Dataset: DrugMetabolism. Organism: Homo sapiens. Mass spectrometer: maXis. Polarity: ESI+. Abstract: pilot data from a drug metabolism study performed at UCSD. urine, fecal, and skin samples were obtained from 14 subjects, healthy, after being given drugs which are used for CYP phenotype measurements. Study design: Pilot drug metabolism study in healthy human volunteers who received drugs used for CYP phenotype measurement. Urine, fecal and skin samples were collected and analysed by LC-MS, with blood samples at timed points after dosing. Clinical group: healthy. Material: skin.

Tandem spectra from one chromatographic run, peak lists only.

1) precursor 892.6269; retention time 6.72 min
101.0923	60
117.0855	73
157.0973	22
157.1188	51
159.1386	29
175.1305	79
186.1219	84
215.1449	51
217.1830	25
233.1727	48
244.1656	100
273.1845	58
291.2211	18
302.2093	98
311.2168	19
331.2299	66
360.2524	33
360.7494	35
389.2565	40
389.7750	19
418.2932	36
447.3084	70
505.3337	23
534.3773	34
563.3773	25
621.4557	21
679.4627	45
737.4987	30
795.5428	22
854.5881	21
860.1320	18
860.6406	22
862.6044	52
863.1149	44
863.6165	37
889.6539	28

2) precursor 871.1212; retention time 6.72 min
97.0549	18
101.0909	16
117.0849	31
157.1046	19
175.1385	27
177.1132	16
186.1209	31
215.1424	46
244.1623	31
273.1808	27
302.2107	18
389.2561	30
447.2915	14
448.2938	22
503.3184	14
505.3254	20
505.3556	22
545.3733	16
563.3738	14
564.3899	27
621.4141	58
621.9285	19
679.4547	21
735.4758	14
737.4986	21
738.4952	22
795.5489	34
853.5851	19
854.5939	22
867.6338	14
868.6484	24
871.1238	100

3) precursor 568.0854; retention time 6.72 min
77.0573	5
87.0398	12
97.0564	9
99.0734	5
108.0814	56
115.0715	14
115.9633	10
117.0858	57
137.1006	21
166.1245	14
175.1300	37
176.1368	7
187.1076	5
193.0993	5
204.1470	9
233.1765	24
248.1773	5
262.1962	6
282.2765	7
291.2180	16
309.2212	6
309.3260	7
310.3085	10
311.2790	7
411.3597	96
412.3679	19
425.3151	10
483.3517	7
485.2870	6
485.3828	100
486.3871	42
520.4620	6
537.4111	6
553.4742	6
564.6034	6
565.5634	8

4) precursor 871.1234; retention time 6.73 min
101.0898	17
117.0861	19
137.1052	6
157.1005	10
159.1378	9
175.1299	24
186.1206	12
215.1366	8
215.1637	8
233.1735	17
244.1646	12
273.1985	9
274.1890	19
275.2171	6
283.2645	7
284.2678	7
302.2068	9
390.2501	7
416.8182	12
447.2990	25
505.3307	7
549.3722	6
556.6318	7
563.3839	16
619.3937	8
621.4298	10
622.4205	9
679.4666	21
737.4937	16
766.0023	7
795.5286	10
835.5753	8
854.6755	7
863.5875	7
869.2983	9
871.1299	100

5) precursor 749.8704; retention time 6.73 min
87.0398	20
99.0744	24
101.0911	15
108.0812	55
115.0698	28
117.0877	100
137.1030	37
157.0815	12
157.1163	37
159.1296	20
166.1264	52
167.1321	11
175.1291	86
186.1246	11
195.1437	15
195.8012	17
206.1342	16
207.1472	13
215.1413	18
215.1682	16
224.1668	15
227.2017	35
233.1732	65
235.1573	15
244.1643	20
269.2478	14
302.2070	28
331.2204	12
356.9260	12
411.3647	15
447.2928	17
505.3351	24
506.3466	12
563.3585	11
563.4045	14
679.4490	19

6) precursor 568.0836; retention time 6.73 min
83.0764	5
87.0375	10
99.0739	14
108.0802	55
115.0693	13
117.0868	50
118.0965	6
137.1026	20
157.1191	8
166.1246	14
173.1142	8
175.1292	42
176.1355	6
203.0623	7
204.1506	23
214.1340	7
231.1522	9
233.1745	39
282.2361	7
282.2774	13
310.3080	6
327.3404	9
367.2679	9
396.2457	6
411.3612	76
412.3663	20
483.3658	6
485.3810	100
486.3880	20
487.3871	15
541.4268	5
547.9289	5
549.0042	7
565.4341	14
565.5547	5
565.6057	9

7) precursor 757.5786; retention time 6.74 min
81.0301	5
99.0758	8
101.0876	9
117.0845	19
175.1324	9
215.1393	9
215.1619	5
227.1992	5
233.1734	15
244.1619	9
247.8242	11
291.2227	6
305.8692	7
313.1977	6
325.2223	9
363.9070	5
380.2466	6
389.2615	6
409.2634	11
438.2833	13
466.3032	7
467.3079	16
487.3234	5
496.3333	10
496.8285	8
505.3326	6
525.8411	5
554.3727	5
563.3741	6
642.4311	5
670.4562	7
754.5335	10
755.0261	5
755.5405	12
755.6183	6
757.5791	100

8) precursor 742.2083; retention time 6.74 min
87.0361	10
99.0747	18
100.0762	6
101.0924	10
108.0804	39
115.0711	28
117.0863	100
133.0799	6
137.1033	29
157.1214	18
159.1351	14
166.1259	22
173.1131	10
175.1307	73
176.1381	7
195.1461	27
204.1488	14
217.1775	7
224.1660	13
227.2074	7
233.1745	65
234.1759	13
251.1875	7
262.1964	13
269.2443	6
291.2170	27
313.3105	10
349.2567	27
407.3105	9
425.3037	8
483.3557	10
599.4321	8
738.6060	6
739.5688	12
739.5972	12
740.5747	6

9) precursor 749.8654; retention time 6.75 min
87.0377	22
99.0749	30
101.0915	29
108.0803	64
115.0724	15
117.0870	100
137.1032	61
157.1187	43
166.1254	62
173.1107	14
175.1312	78
186.1212	26
195.1461	24
195.8026	19
204.1499	14
207.1390	16
215.1424	20
217.1779	15
224.1700	24
227.1998	81
233.1726	72
235.1646	21
273.1871	58
279.1989	14
291.2193	43
292.8747	12
317.8941	16
331.2228	14
360.2490	13
367.2686	16
447.2967	24
485.8430	13
563.3760	34
679.4677	26
737.4969	23
747.5855	14

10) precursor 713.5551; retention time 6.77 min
81.0234	3
101.0929	4
108.0811	10
115.0724	4
117.0867	7
137.1053	4
157.1178	3
159.1323	4
166.1317	5
175.1317	4
186.1147	3
195.1461	3
217.1782	3
233.1603	3
244.1678	3
259.8486	4
291.2138	5
302.2296	3
323.2539	4
331.2290	6
349.2584	4
390.2552	3
425.3156	4
447.2904	5
505.3380	6
563.3741	4
621.4218	8
679.4627	8
710.4561	4
710.4943	3
710.5533	3
710.6144	3
711.0112	6
711.1291	3
711.5707	4
713.5519	100

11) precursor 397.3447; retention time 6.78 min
95.0802	4
129.9229	4
135.1116	4
139.1068	3
145.0962	3
147.0786	4
149.1290	5
151.1458	4
157.0754	3
171.1130	3
175.1442	5
189.1260	3
199.1418	3
202.1615	4
207.2085	6
214.1824	5
231.8986	4
243.0210	3
243.9403	3
253.0413	3
253.1976	3
261.2090	3
261.2640	7
262.1384	3
299.2738	4
312.2833	3
329.9717	3
338.1046	3
370.1751	4
374.2121	3
378.3735	3
379.3547	3
394.9993	3
395.2113	3
395.3689	23
397.3495	100

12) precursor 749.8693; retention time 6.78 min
87.0394	35
99.0744	22
108.0809	39
115.0724	38
117.0868	100
137.1010	46
157.1189	19
166.1247	46
175.1295	41
176.1325	15
186.1189	14
195.1470	40
204.1525	14
206.1367	16
215.1453	23
227.2015	67
233.1750	33
234.8270	18
253.8467	14
290.7274	13
291.2154	16
298.8774	12
331.2286	18
337.2365	14
349.2504	15
389.2534	25
425.3096	12
427.2970	12
447.3015	30
456.3195	12
505.3401	30
563.3765	19
621.4166	30
679.4538	15
680.4616	12
737.5052	17

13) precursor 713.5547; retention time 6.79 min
81.0196	5
99.0769	5
101.0891	3
115.0685	3
117.0863	17
133.0853	4
137.1063	4
146.0987	3
157.1206	6
159.1339	5
166.1254	8
175.1308	23
177.1140	4
186.1213	7
195.1468	5
215.1457	7
233.1737	9
253.8434	4
273.1755	3
279.1956	3
291.2209	4
309.2314	3
348.9316	3
563.3680	6
621.4197	7
622.4219	3
679.4702	4
710.5027	3
710.6028	5
711.0037	7
711.1418	3
711.4670	5
711.5353	3
711.5712	4
711.8016	3
713.5559	100

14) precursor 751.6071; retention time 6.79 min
81.0239	19
87.0378	18
99.0752	53
108.0816	100
115.0698	26
117.0864	99
137.1050	27
157.0995	17
157.1182	34
166.1227	44
175.1282	88
185.1156	30
186.1201	27
195.1472	44
204.1525	24
215.1456	27
227.2002	69
228.1954	16
231.1546	19
233.1739	81
235.1585	22
253.1912	20
264.1824	22
273.1831	30
313.1992	18
389.2473	22
429.2832	20
447.2944	18
505.3302	40
541.3987	17
563.3748	56
621.4198	30
622.4236	23
691.5659	18
737.5026	30
751.6110	71

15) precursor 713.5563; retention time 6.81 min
81.0247	3
101.0906	7
108.0800	6
115.0679	5
117.0864	10
137.1018	5
157.1175	5
166.1231	5
173.1190	3
175.1294	8
186.1209	3
195.1501	5
215.1444	6
217.1811	5
233.1745	11
234.1738	3
235.1609	3
244.1624	5
273.1903	3
283.2657	3
291.2094	6
349.2675	3
447.3048	3
456.3253	3
542.3959	3
545.3740	3
564.3767	3
621.3728	3
680.4670	3
709.6052	3
710.4738	3
710.5078	3
710.6099	4
710.8111	3
711.5881	3
713.5547	100

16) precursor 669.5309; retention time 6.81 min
89.0502	2
151.0999	2
204.1690	3
219.2181	2
254.1814	2
269.2478	3
270.2536	2
307.2596	2
309.2805	4
313.0869	2
317.0456	3
325.1939	4
328.1582	2
355.0630	2
358.0809	3
365.1324	8
370.3617	2
372.7489	2
384.1475	2
394.3229	2
408.2948	2
421.2968	2
429.0878	2
476.4000	2
491.4469	2
570.3488	2
605.0222	3
635.6318	2
647.0179	2
652.6241	5
653.6037	3
666.4873	3
666.5297	2
667.3996	3
667.5343	8
669.5302	100

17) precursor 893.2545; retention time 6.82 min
101.0921	16
117.0847	18
167.0494	16
175.1299	14
186.1218	9
214.1353	12
223.0650	22
233.1742	14
239.0962	16
272.1805	10
273.1822	19
281.0523	13
283.2605	11
297.0865	22
299.0599	45
355.0710	100
356.0677	29
357.0679	21
359.0304	18
360.2545	15
371.1016	94
372.1028	47
373.0961	23
429.0878	33
430.0838	16
431.0906	10
445.1211	43
446.1262	26
447.1192	18
447.2934	11
503.1057	24
504.1054	14
505.3428	9
519.1460	13
563.3737	12
815.2143	11

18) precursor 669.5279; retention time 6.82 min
101.0900	3
103.0704	2
117.0947	3
121.0104	3
149.0344	2
159.1305	2
210.9995	2
217.1797	2
226.0490	3
227.1963	2
227.7854	2
240.1203	2
242.8325	3
259.1801	2
262.1911	2
271.7088	2
291.8649	3
292.2303	2
303.2135	2
307.2645	2
323.2581	2
365.1510	4
388.2797	2
409.3707	3
431.7887	2
443.2680	2
636.7026	2
643.5944	2
648.6277	3
652.3914	3
652.6353	5
653.6347	3
666.5258	2
666.5829	2
667.5135	3
669.5285	100

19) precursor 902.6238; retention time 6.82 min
133.0824	5
159.1314	8
175.1291	8
177.1143	4
194.1474	4
204.1521	4
215.1424	8
217.1767	8
218.1855	4
219.1516	4
233.1845	5
243.1583	7
254.2021	5
255.1437	5
283.2621	6
316.1979	4
330.7182	4
333.2833	5
374.1093	5
407.2982	5
429.2946	6
447.1183	5
447.2864	4
489.3134	4
505.3430	4
512.8959	4
604.5342	4
623.3902	5
679.4689	4
749.5385	3
811.3703	4
899.1333	4
899.6934	5
900.1031	7
900.6310	27
902.6208	100

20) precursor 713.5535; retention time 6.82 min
81.0263	5
87.0369	4
99.0746	4
108.0805	4
115.0729	7
117.0862	9
118.0912	5
137.1030	6
159.1304	5
166.1250	6
175.1303	17
177.1132	5
178.1291	5
186.1143	4
195.1492	5
215.1433	8
217.1763	7
228.2049	3
233.1705	10
234.1820	5
236.1666	5
244.1673	5
264.1783	8
269.2463	4
418.2899	3
447.2868	5
505.3418	5
563.3714	6
563.4106	6
621.4213	6
679.4569	3
710.1338	3
710.5054	8
710.7965	3
711.8085	7
713.5547	100

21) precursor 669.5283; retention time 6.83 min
89.0549	1
113.1302	1
116.0769	1
117.0800	1
137.0994	1
159.1342	2
167.1287	1
175.1316	2
177.1115	3
217.1057	1
217.1557	1
233.1523	3
267.0483	1
271.7596	1
281.2466	2
282.2583	2
324.2318	1
355.0735	1
365.1269	1
392.2728	1
416.1814	1
565.9869	1
587.4542	1
606.0782	1
618.0499	1
643.5804	2
644.5876	2
652.6136	1
665.5413	1
666.4404	1
666.5485	2
667.4363	3
667.5099	2
667.5648	2
667.7939	1
669.5278	100

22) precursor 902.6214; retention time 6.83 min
101.0849	3
115.0730	7
117.0860	3
159.1325	12
186.1181	5
217.1754	5
225.1713	3
233.1746	4
244.1675	6
262.1983	3
262.7123	3
283.2640	6
291.2121	5
316.7202	3
330.7184	3
332.2133	3
340.2336	3
351.2454	4
424.1569	3
447.2974	3
477.8325	3
495.3342	3
503.3144	5
505.3133	3
621.4120	6
679.4491	5
731.3490	3
737.5020	4
796.5525	3
898.1865	3
899.1308	5
899.6697	6
900.1409	12
900.1969	5
900.6487	19
902.6226	100

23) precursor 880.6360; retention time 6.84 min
87.0383	18
101.0910	53
108.0817	34
115.0701	25
117.0899	36
137.1039	30
139.0988	17
141.1553	14
157.1167	26
175.1313	100
176.1423	12
195.1479	22
197.1140	13
203.1035	13
204.1533	33
215.1653	17
217.1036	17
233.1751	56
262.1964	40
291.2157	23
291.7164	45
292.2191	15
320.2361	12
349.2560	25
407.3107	15
418.2570	13
425.3122	17
426.3304	13
503.8787	14
512.2781	14
584.4794	12
599.4641	13
657.4866	16
716.5320	14
831.5872	12
878.5640	12

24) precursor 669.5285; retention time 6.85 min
80.0495	1
83.0877	1
111.0793	2
115.0702	2
117.0867	2
139.1047	1
155.1051	1
167.1329	1
175.1321	1
217.1814	1
227.2024	1
231.0992	1
233.1443	2
233.1706	2
265.1996	1
273.1851	1
280.2422	1
280.2718	1
281.2532	2
297.2735	2
325.1967	1
355.3891	1
365.1324	2
401.2386	1
517.8360	1
572.8891	1
611.1479	1
611.9897	1
648.6397	1
652.6332	1
666.5317	1
666.6299	1
667.4037	2
667.5474	2
667.6502	1
669.5291	100

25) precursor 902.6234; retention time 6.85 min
87.0375	3
101.0891	5
115.0667	3
117.0840	3
149.1283	2
157.1189	4
159.1354	3
175.1315	6
200.1194	3
206.1328	4
233.1690	5
269.2232	2
283.2566	2
287.1950	3
302.2069	3
331.2230	3
340.2313	3
389.2582	2
446.2900	2
447.3050	4
505.3343	2
563.3585	3
622.4151	4
679.5454	2
735.4811	2
737.5048	5
795.5430	3
892.1130	2
898.6560	3
899.1313	2
899.6736	4
899.7352	5
900.1515	12
900.6541	15
900.9081	2
902.6217	100

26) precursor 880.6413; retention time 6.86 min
87.0375	22
99.0747	40
101.0912	26
108.0800	19
115.0728	38
117.0878	41
137.1039	30
157.1217	33
158.1235	14
166.1247	33
175.1296	49
193.1449	10
195.1459	17
204.1521	19
215.1654	14
217.0991	9
217.1726	9
231.1610	11
233.1740	100
234.1783	18
262.1973	31
273.2099	13
291.2162	40
291.7184	18
292.2184	12
309.2256	11
320.2371	22
329.2401	9
349.2599	24
358.2630	13
378.7827	9
387.2980	11
465.3405	12
483.3543	20
541.3936	14
657.4830	14

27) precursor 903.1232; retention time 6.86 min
87.0410	3
87.0754	3
117.0850	5
133.0824	2
157.1163	2
159.1360	6
160.1305	2
185.1105	2
186.0623	3
186.1193	5
196.1521	2
233.1753	5
244.1665	2
265.1851	2
283.2591	3
291.2184	4
302.2055	2
360.2546	2
442.1842	2
563.3769	4
608.3851	2
621.4340	5
679.4654	5
719.4844	2
726.5856	2
795.5531	5
853.5876	3
854.5869	2
893.1305	2
900.1523	12
900.6033	4
900.6495	8
901.1517	5
901.3975	2
901.6170	25
903.1249	100

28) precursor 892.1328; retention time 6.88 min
81.0247	15
99.0752	37
101.0887	21
117.0861	58
157.1024	20
157.1191	25
175.1298	63
177.1182	21
186.1217	46
215.1423	40
233.1717	34
244.1652	100
270.7113	27
273.1866	74
283.2650	26
291.2156	27
293.2024	15
302.2067	71
331.2253	40
360.2494	42
389.2509	30
418.2908	22
447.2970	33
476.3322	15
505.3311	28
563.3801	39
621.4156	34
622.4294	14
679.4623	49
735.4811	20
737.5086	27
795.5464	24
796.5612	13
853.5815	22
888.0994	27
888.6043	38

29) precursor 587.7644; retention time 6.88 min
79.0558	9
87.0386	12
101.0884	12
108.0805	65
115.0713	14
117.0872	100
137.1022	12
146.0906	8
157.1219	15
158.1152	8
166.1232	47
173.1116	8
175.1280	86
193.0960	9
193.1551	10
195.1428	33
204.1476	17
213.8020	14
217.0214	9
233.1757	38
234.1715	9
247.2369	8
291.2058	11
293.0401	8
305.2088	12
337.1042	10
350.2331	12
351.2746	8
367.2693	28
396.8465	8
415.1886	8
483.3348	9
540.0582	8
568.4608	8
584.4479	12
585.4488	10

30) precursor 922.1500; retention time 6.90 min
101.0920	54
117.0863	56
157.1185	38
159.1362	38
175.1258	45
186.1231	65
206.1379	24
215.1459	91
233.1749	39
244.1642	60
273.1832	100
283.2675	23
302.2107	63
302.7093	39
331.2250	68
331.7279	31
360.2500	51
360.7477	35
389.2565	48
389.7704	33
418.2844	22
447.3016	26
456.3215	25
476.3387	30
505.3436	44
563.3813	40
621.4169	46
622.4210	26
679.4554	30
735.4902	26
737.5050	48
795.5399	38
853.5911	31
891.6324	48
892.1294	60
892.6387	52

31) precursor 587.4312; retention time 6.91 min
79.0615	7
87.0361	35
99.0787	13
108.0805	35
115.0713	28
117.0855	100
118.0894	16
130.0824	6
137.1012	34
143.1129	5
157.1157	10
158.1259	6
165.1632	5
166.1249	27
174.0701	9
175.1287	63
176.1366	16
191.1233	6
204.1538	11
233.1711	54
234.1681	8
251.8184	7
262.1975	6
283.0135	5
297.2539	6
299.2314	5
301.0377	7
309.2166	6
332.3072	5
350.2335	6
367.2662	13
411.3564	7
425.3123	18
504.0620	8
532.2532	5
555.3616	8

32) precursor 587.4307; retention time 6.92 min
87.0396	10
99.0771	24
101.0906	8
108.0811	59
115.0709	17
117.0856	87
118.0928	9
137.1021	63
157.1174	16
166.1246	45
173.1130	9
175.0891	5
175.1315	100
176.1314	11
189.1085	7
195.1429	6
199.1671	10
204.1531	10
231.1524	6
233.1763	30
244.1666	6
251.1749	6
259.1719	5
262.2059	10
291.2190	20
313.2702	6
329.1823	10
337.1037	6
367.2732	25
407.2997	7
411.3631	13
415.0418	6
421.3729	7
425.3200	5
584.4000	6
585.4641	6

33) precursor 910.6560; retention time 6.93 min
87.0378	14
99.0764	29
101.0883	13
108.0804	30
115.0704	16
117.0856	56
137.1033	23
157.1210	31
159.1333	32
161.1225	11
166.1266	34
175.1305	100
176.1312	21
217.1735	27
231.1622	16
233.1747	81
254.1376	10
262.1967	43
265.1855	15
291.2146	52
292.2248	17
311.2851	12
320.1654	15
320.2391	21
320.7443	22
349.2582	26
355.0650	12
367.2686	10
407.3024	28
425.3095	15
445.3304	14
503.8678	11
541.3916	18
599.4286	12
715.5095	18
882.6096	11

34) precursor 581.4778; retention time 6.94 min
155.1071	4
160.9826	3
163.1473	3
165.1607	3
167.1014	3
177.0994	3
191.1733	3
193.7738	3
197.0928	3
203.9855	4
211.1697	4
212.1382	2
222.1877	3
235.2386	2
263.2365	4
271.2289	3
277.2070	3
281.2461	6
299.2547	12
300.0643	3
319.7063	3
342.0760	3
395.2198	2
400.2323	3
411.3568	3
496.2557	3
547.4958	3
554.3817	2
561.5372	3
563.5032	3
578.4020	3
578.4932	3
579.4914	6
579.5372	3
579.5748	4
581.4767	100

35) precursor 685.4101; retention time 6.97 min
87.0380	16
99.0746	13
101.0914	18
108.0801	26
115.0676	13
117.0868	57
133.0887	11
159.1334	10
175.0983	9
175.1283	46
195.1401	14
218.1897	10
233.1716	43
251.1978	16
269.2469	16
270.2564	12
271.8688	9
291.2206	26
309.2744	36
310.2761	10
345.2027	10
352.2355	11
407.2637	14
513.2555	17
514.2614	23
569.3299	47
570.3185	17
593.3317	10
625.3817	100
625.4755	10
626.3845	30
681.5234	28
681.5616	35
682.4942	10
682.5646	54
683.5496	64

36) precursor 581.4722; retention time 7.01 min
99.0738	2
101.0891	2
128.1534	2
142.1603	2
155.1489	2
159.1143	2
163.0749	2
163.0934	3
227.2000	3
237.1221	2
262.2528	4
267.1564	2
277.2639	2
282.2903	2
288.1988	2
291.2336	2
300.2906	2
313.2785	2
331.8377	2
368.2262	3
395.3660	11
396.3799	2
412.3683	3
413.3739	3
516.0089	2
525.3844	2
544.5214	2
558.0413	2
560.9988	2
562.5146	2
578.5887	3
579.3970	2
579.4677	3
579.5009	5
579.6835	2
581.4736	100

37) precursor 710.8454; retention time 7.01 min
99.0744	8
115.0705	31
117.0861	25
133.0831	11
137.1033	17
159.1376	7
166.1218	20
186.1236	7
195.1506	20
195.8031	7
203.1569	8
215.1524	7
224.1756	7
233.1755	11
244.1320	11
244.1591	14
252.1849	7
271.1627	7
289.1942	7
331.2134	10
331.2546	8
349.2585	10
365.1425	31
366.1398	15
389.2514	8
448.2990	10
453.3427	9
505.3243	7
534.5974	7
624.0798	7
706.8108	9
707.4915	26
707.5834	100
708.5197	13
708.5835	46
709.0461	8

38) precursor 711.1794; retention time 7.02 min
87.0412	15
97.0609	14
99.0763	18
101.0928	19
108.0802	40
115.0705	39
117.0873	45
137.1008	24
157.1020	16
159.1291	15
175.1304	68
176.1384	22
186.1225	13
195.8009	18
227.2024	17
233.1736	53
234.1741	24
253.8538	12
264.1792	13
269.2470	16
273.1948	19
291.2165	12
309.2228	13
331.2247	15
349.2565	16
360.7500	11
365.1288	18
366.1367	23
407.3044	14
416.3221	13
447.2961	14
505.3367	21
707.5770	96
708.4930	18
708.5873	100
709.5848	23

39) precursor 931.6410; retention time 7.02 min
97.0567	6
100.0802	7
117.0865	24
175.1274	6
176.1396	11
186.1227	7
197.2307	6
215.1227	7
217.1774	10
242.1964	9
254.1337	7
265.0631	6
273.1838	7
283.2581	6
294.2442	7
297.1422	8
309.2770	11
419.3132	9
473.8718	6
621.4329	6
715.7516	7
795.5610	7
815.1735	10
836.7244	6
854.5746	9
871.6543	7
893.6379	7
906.6498	9
927.1945	8
927.6901	7
928.1595	8
928.6472	46
929.1714	31
929.3066	13
929.6622	47
931.6376	100

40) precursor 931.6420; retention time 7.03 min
87.0750	5
115.0677	6
118.0884	4
157.1176	5
175.1321	9
217.1768	3
244.1666	5
283.2552	6
293.2021	3
306.8651	4
309.2744	5
418.2862	3
447.2899	3
472.3232	3
505.3376	5
505.8643	4
563.3850	3
621.4147	7
650.9554	3
677.4738	3
679.4541	4
737.5103	8
792.9855	3
824.1387	3
853.5826	4
911.6136	6
927.1635	4
927.6226	3
928.1312	3
928.1567	4
928.6461	12
928.6948	7
929.1536	19
929.6564	26
930.0621	4
931.6473	100
